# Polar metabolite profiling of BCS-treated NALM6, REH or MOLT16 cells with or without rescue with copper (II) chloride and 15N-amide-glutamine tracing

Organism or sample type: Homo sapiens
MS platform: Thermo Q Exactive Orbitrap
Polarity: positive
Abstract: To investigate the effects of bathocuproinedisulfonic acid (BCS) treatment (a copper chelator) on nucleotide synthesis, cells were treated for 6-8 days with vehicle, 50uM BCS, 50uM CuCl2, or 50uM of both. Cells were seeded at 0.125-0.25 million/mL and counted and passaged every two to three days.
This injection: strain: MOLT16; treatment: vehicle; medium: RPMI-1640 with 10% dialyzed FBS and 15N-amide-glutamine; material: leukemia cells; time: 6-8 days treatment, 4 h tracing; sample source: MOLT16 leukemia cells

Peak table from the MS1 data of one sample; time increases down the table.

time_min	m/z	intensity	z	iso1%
6.77	145.097	3.1e5	-	-
6.77	141.077	3.0e5	-	-
6.77	182.093	2.7e5	-	-
6.77	185.056	2.6e5	-	-
6.77	274.103	2.3e5	-	-
6.77	272.087	1.9e5	-	-
6.77	218.066	1.8e5	-	-
6.77	185.104	1.8e5	-	-
6.77	116.082	1.6e5	-	-
6.77	205.108	1.6e5	-	-
6.77	219.098	1.5e5	-	-
6.77	218.103	1.5e5	-	-
6.77	255.097	1.5e5	-	-
6.77	232.119	1.5e5	-	-
6.77	180.077	1.4e5	-	-
6.77	177.077	1.3e5	-	-
6.77	211.119	1.3e5	-	-
6.77	286.103	1.0e5	-	-
6.77	201.051	1.0e5	-	-
6.77	123.041	9.6e4	-	-
6.77	184.072	9.5e4	-	-
6.77	340.113	8.5e4	-	-
6.77	269.076	7.5e4	-	-
6.79	420.955	3.6e5	-	-
6.79	197.056	3.3e5	-	-
6.79	199.145	1.1e5	-	-
6.79	228.232	8.5e4	-	-
6.82	460.042	2.7e5	-	-
6.82	345.085	1.4e5	-	-
6.82	561.072	1.3e5	-	-
6.82	188.056	1.0e5	-	-
6.84	232.094	2.7e5	-	-
6.84	630.046	1.0e5	-	-
6.84	200.056	8.1e4	-	-
6.84	437.079	8.0e4	-	-
6.87	836.908	5.6e5	1	36
6.87	178.123	1.9e5	-	-
6.87	134.081	1.2e5	-	-
6.87	341.046	1.0e5	-	-
6.87	252.047	9.7e4	-	-
6.89	196.120	2.3e5	-	-
6.89	102.128	1.7e5	-	-
6.89	169.145	1.4e5	-	-
6.89	182.045	1.4e5	-	-
6.89	232.042	1.1e5	-	-
6.89	194.118	1.1e5	-	-
6.89	421.334	9.4e4	-	-
6.89	154.117	9.4e4	-	-
6.89	663.452	9.2e4	-	-
6.89	164.101	7.8e4	-	-
6.91	207.124	1.4e5	-	-
6.91	86.084	1.1e5	-	-
6.91	100.051	9.7e4	-	-
6.94	300.068	1.7e5	-	-
6.96	154.990	1.5e5	-	-
6.96	100.087	1.1e5	-	-
6.96	113.108	9.5e4	-	-
6.96	76.039	9.2e4	-	-
6.96	410.101	8.2e4	-	-
6.96	171.124	8.1e4	-	-
6.96	111.079	7.5e4	-	-
6.99	234.072	4.5e5	-	-
6.99	309.226	7.8e4	-	-
7.01	852.883	1.5e5	-	-
7.01	234.077	1.4e5	-	-
7.01	491.925	1.0e5	-	-
7.01	231.110	7.5e4	-	-
7.04	99.079	5.5e5	-	-
7.04	100.063	4.7e5	-	-
7.04	132.095	2.3e5	-	-
7.04	397.144	2.0e5	-	-
7.04	97.064	1.9e5	-	-
7.04	90.091	1.4e5	-	-
7.04	175.090	9.7e4	-	-
7.06	247.109	1.5e5	-	-
7.06	413.140	1.4e5	-	-
7.09	72.081	3.7e5	-	-
7.09	224.039	2.7e5	-	-
7.09	444.379	2.0e5	-	-
7.09	146.062	9.6e4	-	-
7.09	722.507	8.9e4	-	-
7.11	77.091	7.0e5	-	-
7.11	103.039	3.2e5	-	-
7.11	85.028	1.5e5	-	-
7.11	121.063	1.0e5	-	-
7.11	337.103	9.1e4	-	-
7.13	804.940	1.9e5	1	45
7.13	120.061	1.5e5	-	-
7.13	456.917	9.8e4	-	-
7.13	220.094	8.9e4	-	-
7.16	100.112	8.6e5	1	6
7.16	440.942	3.5e5	1	21
7.16	436.141	3.4e5	-	-
7.16	155.974	2.6e5	-	-
7.16	408.970	2.0e5	-	-
7.16	721.503	1.8e5	-	-
7.16	123.097	1.1e5	-	-
7.18	181.029	4.4e5	-	-
7.18	206.078	2.2e5	-	-
7.18	183.062	1.7e5	-	-
7.18	167.049	1.6e5	-	-
7.18	124.024	1.5e5	-	-
7.18	128.107	7.9e4	-	-
7.18	195.006	7.8e4	-	-
7.21	295.053	3.7e5	-	-
7.21	140.002	1.7e5	-	-
7.23	243.110	3.2e5	-	-
7.23	173.201	2.7e5	-	-
7.23	350.058	1.7e5	-	-
7.23	457.303	1.4e5	-	-
7.23	277.054	1.3e5	-	-
7.23	788.611	1.1e5	-	-
7.26	289.102	1.1e6	-	-
7.26	227.066	9.1e5	-	-
7.26	271.092	8.8e5	1	14
7.26	297.068	8.6e5	-	-
7.26	124.063	8.6e5	-	-
7.26	214.032	8.5e5	-	-
7.26	344.107	8.4e5	-	-
7.26	452.075	7.1e5	-	-
7.26	195.077	6.5e5	-	-
7.26	371.053	6.3e5	-	-
7.26	413.081	6.0e5	-	-
7.26	347.107	5.6e5	-	-
7.26	121.081	5.5e5	-	-
7.26	409.085	5.4e5	-	-
7.26	525.147	5.3e5	-	-
7.26	109.040	5.3e5	-	-
7.26	201.051	5.2e5	-	-
7.26	361.123	5.0e5	-	-
7.26	454.055	4.9e5	-	-
7.26	385.086	4.7e5	-	-
7.26	199.072	4.4e5	-	-
7.26	417.113	4.4e5	-	-
7.26	264.071	4.2e5	-	-
7.26	359.107	4.1e5	-	-
7.26	244.081	4.0e5	-	-
7.26	143.045	3.8e5	-	-
7.26	172.061	3.7e5	-	-
7.26	377.118	3.7e5	-	-
7.26	186.040	3.6e5	-	-
7.26	317.096	3.2e5	-	-
7.26	121.040	3.2e5	-	-
7.26	653.102	3.1e5	-	-
7.26	125.035	3.1e5	-	-
7.26	286.103	3.1e5	-	-
7.26	328.076	2.8e5	-	-
7.26	311.107	2.8e5	-	-
7.26	353.118	2.8e5	-	-
7.26	160.133	2.6e5	-	-
7.26	329.097	2.5e5	-	-
7.26	313.065	2.5e5	-	-
7.26	298.052	2.3e5	-	-
7.26	772.062	2.2e5	-	-
7.26	308.096	2.2e5	-	-
7.26	341.096	2.1e5	-	-
7.26	455.090	2.1e5	-	-
7.26	279.058	2.1e5	-	-
7.26	386.118	2.1e5	-	-
7.26	299.086	2.0e5	-	-
7.26	334.076	1.9e5	-	-
7.26	317.085	1.8e5	-	-
7.26	140.034	1.8e5	-	-
7.26	388.986	1.8e5	-	-
7.26	331.112	1.8e5	-	-
7.26	319.112	1.8e5	-	-
7.26	373.086	1.8e5	-	-
7.26	296.086	1.8e5	-	-
7.26	327.081	1.7e5	-	-
7.26	200.056	1.6e5	-	-
7.26	325.102	1.6e5	-	-
7.26	340.112	1.5e5	-	-
7.26	357.091	1.5e5	-	-
7.26	88.112	1.4e5	-	-
7.26	315.118	1.3e5	-	-
7.26	122.089	1.2e5	-	-
7.26	373.123	1.2e5	-	-
7.28	258.060	6.1e5	-	-
7.28	325.063	5.7e5	-	-
7.28	272.076	5.3e5	-	-
7.28	315.081	2.8e5	-	-
7.28	233.065	2.4e5	-	-
7.28	307.112	2.2e5	-	-
7.28	241.082	2.1e5	-	-
7.28	274.079	2.0e5	-	-
7.28	515.060	1.9e5	-	-
7.28	181.061	1.9e5	-	-
7.28	255.061	1.7e5	-	-
7.28	375.102	1.7e5	-	-
7.28	288.070	1.7e5	-	-
7.28	369.091	1.4e5	-	-
7.28	345.128	1.4e5	-	-
7.31	415.097	1.0e6	1	19
7.31	75.076	8.3e5	-	-
7.31	399.102	4.0e5	-	-
7.31	243.097	3.5e5	-	-
7.31	154.050	2.9e5	-	-
7.31	328.063	2.7e5	-	-
7.31	117.068	2.6e5	-	-
7.31	425.139	2.6e5	-	-
